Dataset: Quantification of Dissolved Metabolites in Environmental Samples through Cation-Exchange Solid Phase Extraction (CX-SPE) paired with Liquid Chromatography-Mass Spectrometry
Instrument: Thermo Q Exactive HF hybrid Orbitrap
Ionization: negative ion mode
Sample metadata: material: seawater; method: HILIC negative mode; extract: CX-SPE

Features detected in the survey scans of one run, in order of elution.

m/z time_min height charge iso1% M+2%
61.017 12.12 1.5e5 - - -
169.052 12.12 4.7e4 - - -
241.085 12.12 4.6e4 - - -
122.071 12.12 4.6e4 - - -
121.040 12.14 1.5e5 - - -
141.000 12.14 1.3e5 - - -
212.017 12.14 7.0e4 - - -
227.087 12.14 5.6e4 - - -
95.984 12.14 4.8e4 - - -
61.010 12.14 4.4e4 - - -
122.035 12.16 2.7e5 - - -
119.024 12.16 1.2e5 - - -
155.035 12.16 6.3e4 - - -
142.040 12.16 6.2e4 - - -
158.035 12.16 5.6e4 - - -
268.902 12.16 4.6e4 - - -
350.870 12.16 4.4e4 - - -
121.059 12.16 3.9e4 - - -
176.057 12.16 3.6e4 - - -
164.035 12.17 3.9e4 - - -
181.014 12.20 1.6e5 - - -
114.935 12.20 1.2e5 - - -
322.887 12.20 8.7e4 - - -
137.046 12.22 5.1e4 - - -
80.011 12.24 2.6e5 - - -
199.018 12.24 7.1e4 - - -
74.961 12.24 4.7e4 - - -
78.958 12.27 4.6e4 - - -
329.125 12.29 4.5e4 - - -
61.996 12.30 2.9e5 - - -
141.000 12.30 1.1e5 - - -
92.927 12.30 4.8e4 - - -
119.946 12.32 7.2e4 - - -
159.030 12.32 6.1e4 - - -
94.924 12.32 4.0e4 - - -
339.201 12.32 3.7e4 - - -
212.019 12.34 5.6e4 - - -
113.023 12.34 5.1e4 - - -
151.062 12.34 4.3e4 - - -
125.071 12.34 3.8e4 - - -
141.066 12.34 3.7e4 - - -
90.009 12.35 2.5e5 - - -
174.067 12.35 7.8e4 - - -
94.004 12.35 7.1e4 - - -
227.084 12.35 5.0e4 - - -
176.046 12.35 4.9e4 - - -
115.029 12.35 4.9e4 - - -
176.082 12.35 4.7e4 - - -
229.084 12.35 4.7e4 - - -
215.094 12.35 4.5e4 - - -
205.073 12.35 4.3e4 - - -
132.020 12.35 3.6e4 - - -
155.045 12.35 3.5e4 - - -
139.006 12.37 1.4e5 - - -
220.976 12.38 9.5e4 - - -
118.951 12.38 4.4e4 - - -
80.974 12.38 3.9e4 - - -
125.899 12.40 7.3e4 - - -
166.014 12.40 5.6e4 - - -
216.922 12.40 4.9e4 - - -
137.046 12.40 3.7e4 - - -
109.941 12.44 5.4e4 - - -
428.851 12.44 4.2e4 - - -
96.987 12.44 4.1e4 - - -
61.017 12.45 8.5e4 - - -
154.062 12.45 4.6e4 - - -
96.019 12.45 3.9e4 - - -
182.931 12.45 3.8e4 - - -
218.068 12.45 3.8e4 - - -
416.843 12.47 4.1e4 - - -
61.017 12.48 1.0e5 - - -
156.052 12.48 6.6e4 - - -
162.030 12.50 4.6e4 - - -
117.045 12.50 4.3e4 - - -
122.024 12.50 4.3e4 - - -
185.046 12.50 4.2e4 - - -
242.105 12.50 3.8e4 - - -
112.014 12.50 3.6e4 - - -
61.116 12.53 1.7e5 - - -
99.044 12.53 4.3e4 - - -
76.003 12.55 5.0e4 - - -
61.004 12.55 4.5e4 - - -
167.053 12.55 3.8e4 - - -
215.010 12.57 4.2e4 - - -
114.935 12.58 8.4e4 - - -
141.000 12.60 1.2e5 - - -
103.003 12.60 1.0e5 - - -
212.017 12.61 6.8e4 - - -
388.123 12.61 5.2e4 - - -
227.093 12.61 4.5e4 - - -
171.102 12.61 4.1e4 - - -
177.040 12.63 7.7e4 - - -
80.974 12.63 3.8e4 - - -
416.146 12.65 2.6e5 - - -
481.097 12.65 1.1e5 - - -
397.114 12.65 1.1e5 - - -
129.018 12.65 5.1e4 - - -
503.079 12.65 4.9e4 - - -
399.155 12.65 4.6e4 - - -
374.128 12.65 4.1e4 - - -
94.962 12.65 3.9e4 - - -
88.987 12.65 3.7e4 - - -
172.070 12.65 3.6e4 - - -
391.124 12.66 1.1e5 - - -
61.027 12.66 7.4e4 - - -
297.153 12.66 3.6e4 - - -
227.084 12.68 4.8e4 - - -
139.937 12.68 4.7e4 - - -
415.142 12.68 4.0e4 - - -
102.027 12.69 1.2e5 - - -
143.026 12.69 5.4e4 - - -
94.996 12.69 3.7e4 - - -
122.035 12.71 2.2e5 - - -
175.024 12.71 9.2e4 - - -
192.998 12.71 9.0e4 - - -
212.132 12.71 6.7e4 - - -
76.003 12.71 4.7e4 - - -
169.052 12.71 4.7e4 - - -
255.101 12.71 4.1e4 - - -
143.035 12.71 3.7e4 - - -
148.062 12.71 3.7e4 - - -
182.047 12.71 3.7e4 - - -
120.037 12.73 1.3e5 - - -
170.009 12.73 5.4e4 - - -
232.991 12.74 3.9e4 - - -
76.987 12.76 3.9e4 - - -
149.054 12.76 3.6e4 - - -
61.002 12.78 1.7e5 - - -
114.935 12.79 9.5e4 - - -
212.018 12.79 7.0e4 - - -
166.014 12.79 4.7e4 - - -
122.035 12.81 2.5e5 - - -
227.079 12.81 5.4e4 - - -
199.062 12.81 4.2e4 - - -
560.877 12.81 4.0e4 - - -
226.109 12.81 3.9e4 - - -
137.940 12.84 2.3e5 - - -
246.057 12.84 5.2e4 - - -
116.034 12.84 3.6e4 - - -
122.035 12.86 1.4e5 - - -
222.915 12.86 4.1e4 - - -
158.016 12.86 3.6e4 - - -
138.019 12.89 1.1e5 - - -
95.060 12.91 4.4e4 - - -
256.915 12.91 4.4e4 - - -
229.084 12.91 3.6e4 - - -
145.014 12.93 6.9e4 - - -
182.009 12.94 9.0e4 - - -
61.027 12.94 5.9e4 - - -
310.878 12.97 8.2e4 - - -
191.019 12.99 4.5e4 - - -
227.082 12.99 4.3e4 - - -
258.922 12.99 3.8e4 - - -
381.204 13.01 3.7e4 - - -
141.000 13.04 1.5e5 - - -
61.017 13.04 1.5e5 - - -
145.983 13.04 5.5e4 - - -
157.011 13.04 5.5e4 - - -
178.934 13.04 4.2e4 - - -
216.922 13.04 4.2e4 - - -
334.897 13.06 2.3e5 - - -
146.965 13.06 2.0e5 - - -
61.017 13.06 1.5e5 - - -
93.018 13.06 4.6e4 - - -
82.960 13.06 4.2e4 - - -
406.869 13.06 3.7e4 - - -
350.870 13.07 6.7e4 - - -
61.027 13.07 5.7e4 - - -
94.029 13.09 1.2e5 - - -
114.935 13.11 9.7e4 - - -
212.131 13.11 7.4e4 - - -
74.961 13.11 5.1e4 - - -
417.976 13.11 4.8e4 - - -
339.201 13.11 4.2e4 - - -
428.851 13.11 3.9e4 - - -
158.934 13.12 3.8e4 - - -
160.949 13.12 3.5e4 - - -
61.002 13.14 2.7e5 - - -
61.116 13.14 1.6e5 - - -
246.898 13.14 5.7e4 - - -
108.019 13.16 1.7e5 - - -
165.078 13.16 1.0e5 - - -
160.062 13.16 7.6e4 - - -
146.055 13.16 6.0e4 - - -
188.094 13.16 5.4e4 - - -
224.094 13.16 4.1e4 - - -
98.966 13.16 3.8e4 - - -
141.066 13.16 3.6e4 - - -
66.009 13.17 2.7e5 - - -
111.055 13.17 2.1e5 - - -
173.083 13.17 1.4e5 - - -
69.008 13.17 9.6e4 - - -
166.062 13.17 9.6e4 - - -
76.003 13.17 9.2e4 - - -
104.024 13.17 7.5e4 - - -
76.987 13.17 6.7e4 - - -
135.030 13.17 6.2e4 - - -
168.077 13.17 4.2e4 - - -
115.050 13.17 3.8e4 - - -
377.984 13.19 7.1e4 - - -
110.071 13.19 3.8e4 - - -
90.009 13.20 2.9e5 - - -
89.013 13.20 1.1e5 - - -
200.094 13.20 8.7e4 - - -
94.004 13.20 8.0e4 - - -
193.073 13.20 7.1e4 - - -
176.057 13.20 6.9e4 - - -
158.072 13.20 6.8e4 - - -
204.089 13.20 6.7e4 - - -
178.062 13.20 6.1e4 - - -
176.046 13.20 5.5e4 - - -
232.084 13.20 4.9e4 - - -
143.035 13.20 4.9e4 - - -
79.029 13.20 4.7e4 - - -
185.046 13.20 4.5e4 - - -
197.083 13.20 4.4e4 - - -
115.029 13.20 4.3e4 - - -
229.084 13.20 3.7e4 - - -
158.035 13.20 3.6e4 - - -
61.004 13.22 4.2e4 - - -
122.071 13.22 4.2e4 - - -
119.946 13.24 7.1e4 - - -
92.927 13.24 4.3e4 - - -
134.864 13.25 6.1e4 - - -
227.078 13.25 6.1e4 - - -
286.891 13.25 4.8e4 - - -
101.980 13.25 4.7e4 - - -
122.024 13.25 4.0e4 - - -
456.835 13.25 3.7e4 - - -
262.908 13.25 3.5e4 - - -
77.969 13.27 1.3e5 - - -
61.027 13.27 6.9e4 - - -
122.035 13.29 2.3e5 - - -
144.975 13.29 1.6e5 - - -
169.052 13.29 5.1e4 - - -
115.003 13.30 1.9e5 - - -
211.074 13.30 4.6e4 - - -
180.926 13.32 5.5e4 - - -
258.922 13.32 4.4e4 - - -
82.960 13.32 3.9e4 - - -
125.899 13.34 7.5e4 - - -
181.014 13.34 7.2e4 - - -
71.013 13.34 7.2e4 - - -
163.024 13.35 1.1e5 - - -
61.027 13.35 6.2e4 - - -
89.023 13.35 6.1e4 - - -
235.122 13.35 3.9e4 - - -
294.904 13.37 3.0e5 - - -
99.019 13.37 1.8e5 - - -
125.035 13.37 1.6e5 - - -
201.078 13.37 1.2e5 - - -
191.094 13.37 1.1e5 - - -
84.019 13.37 9.9e4 - - -
161.083 13.37 9.3e4 - - -
183.067 13.37 8.7e4 - - -
137.046 13.37 6.7e4 - - -
148.062 13.37 5.1e4 - - -
162.030 13.37 5.0e4 - - -
229.084 13.37 4.7e4 - - -
79.029 13.37 4.6e4 - - -
222.915 13.37 4.3e4 - - -
93.045 13.37 3.9e4 - - -
193.035 13.37 3.8e4 - - -
255.101 13.39 4.7e4 - - -
217.072 13.39 4.2e4 - - -
61.009 13.40 4.0e4 - - -
187.098 13.44 3.9e4 - - -
114.935 13.45 8.5e4 - - -
115.014 13.45 4.5e4 - - -
149.054 13.47 3.6e4 - - -
61.116 13.49 1.3e5 - - -
61.036 13.49 6.9e4 - - -
158.016 13.49 4.7e4 - - -
117.045 13.50 4.7e4 - - -
134.017 13.55 8.8e4 - - -
114.935 13.55 8.2e4 - - -
152.986 13.58 8.8e4 - - -
143.035 13.62 4.1e4 - - -
139.937 13.63 4.4e4 - - -
114.935 13.68 9.9e4 - - -
118.951 13.68 5.0e4 - - -
215.002 13.70 4.7e4 - - -
188.094 13.72 4.1e4 - - -
121.044 13.73 4.3e4 - - -
99.008 13.75 3.7e4 - - -
61.116 13.76 1.5e5 - - -
234.922 13.76 3.7e4 - - -
244.906 13.78 1.1e5 - - -
281.052 13.78 5.6e4 - - -
61.036 13.78 4.6e4 - - -
310.903 13.78 4.1e4 - - -
138.978 13.78 4.0e4 - - -
138.940 13.80 4.8e4 - - -
61.017 13.85 7.0e4 - - -
227.080 13.85 4.9e4 - - -
162.030 13.85 3.6e4 - - -
211.276 13.86 6.0e4 - - -
65.997 13.88 1.5e5 - - -
235.122 13.88 4.0e4 - - -
115.014 13.88 3.8e4 - - -
122.035 13.90 2.5e5 - - -
66.009 13.90 2.2e5 - - -
138.030 13.90 7.0e4 - - -
76.987 13.90 4.9e4 - - -
157.086 13.90 3.5e4 - - -
400.869 13.91 1.6e5 - - -
114.935 13.91 7.0e4 - - -
110.071 13.91 3.6e4 - - -
440.861 13.93 6.6e4 - - -
237.090 13.93 5.4e4 - - -
61.027 13.95 6.5e4 - - -
173.035 13.98 4.8e4 - - -
506.832 13.98 4.2e4 - - -
168.077 13.98 3.5e4 - - -
176.082 14.00 5.2e4 - - -
136.942 14.01 1.2e5 - - -
66.009 14.03 2.1e5 - - -
161.046 14.03 1.1e5 - - -
180.077 14.03 5.7e4 - - -
143.035 14.03 5.4e4 - - -
230.105 14.03 5.0e4 - - -
199.062 14.03 4.3e4 - - -
117.045 14.03 3.8e4 - - -
172.051 14.03 3.7e4 - - -
242.105 14.03 3.6e4 - - -
226.073 14.03 3.6e4 - - -
90.009 14.04 2.2e5 - - -
189.078 14.04 2.1e5 - - -
166.957 14.04 1.8e5 - - -
138.066 14.04 1.7e5 - - -
160.051 14.04 1.3e5 - - -
116.024 14.04 1.2e5 - - -
268.925 14.04 1.0e5 - - -
201.078 14.04 9.4e4 - - -
110.939 14.04 8.8e4 - - -
89.013 14.04 8.8e4 - - -
133.059 14.04 8.5e4 - - -
228.089 14.04 8.5e4 - - -
200.057 14.04 8.5e4 - - -
188.057 14.04 7.4e4 - - -
120.019 14.04 6.6e4 - - -
166.062 14.04 6.4e4 - - -
196.063 14.04 5.7e4 - - -
146.055 14.04 5.7e4 - - -
211.074 14.04 5.6e4 - - -
115.029 14.04 5.1e4 - - -
241.085 14.04 4.8e4 - - -
255.100 14.04 4.8e4 - - -
226.109 14.04 4.6e4 - - -
158.035 14.04 4.6e4 - - -
164.065 14.04 4.5e4 - - -
187.098 14.04 4.4e4 - - -
199.073 14.04 4.4e4 - - -
197.083 14.04 4.2e4 - - -
172.070 14.04 4.0e4 - - -
154.061 14.04 4.0e4 - - -
224.094 14.04 4.0e4 - - -
141.066 14.04 3.9e4 - - -
116.034 14.04 3.9e4 - - -
94.040 14.04 3.7e4 - - -
132.020 14.04 3.7e4 - - -
149.054 14.04 3.6e4 - - -
61.996 14.06 2.7e5 - - -
204.913 14.06 1.1e5 - - -
416.843 14.06 6.7e4 - - -
61.027 14.06 6.1e4 - - -
182.047 14.06 3.7e4 - - -
178.934 14.08 4.3e4 - - -
61.017 14.09 1.4e5 - - -
122.024 14.09 4.5e4 - - -
116.959 14.13 6.2e4 - - -
258.922 14.13 3.8e4 - - -
347.886 14.14 4.2e4 - - -
61.116 14.17 1.2e5 - - -
147.056 14.17 4.2e4 - - -
114.935 14.21 1.0e5 - - -
227.079 14.22 5.1e4 - - -
127.896 14.22 3.5e4 - - -
100.490 14.24 1.3e5 - - -
212.017 14.24 6.4e4 - - -
95.013 14.24 4.0e4 - - -
328.933 14.26 1.2e5 - - -
368.926 14.26 6.3e4 - - -
122.035 14.27 2.1e5 - - -
222.968 14.27 2.0e5 - - -
61.002 14.27 1.4e5 - - -
168.981 14.27 3.6e4 - - -
171.983 14.29 7.8e4 - - -
434.898 14.29 6.2e4 - - -
212.134 14.29 5.1e4 - - -
262.961 14.31 1.2e5 - - -
100.986 14.31 6.3e4 - - -
157.984 14.31 4.0e4 - - -
149.009 14.32 1.9e5 - - -
220.976 14.34 6.8e4 - - -
374.953 14.34 4.2e4 - - -
118.998 14.35 1.2e5 - - -
61.027 14.35 5.6e4 - - -
108.044 14.35 3.6e4 - - -
122.035 14.40 2.7e5 - - -
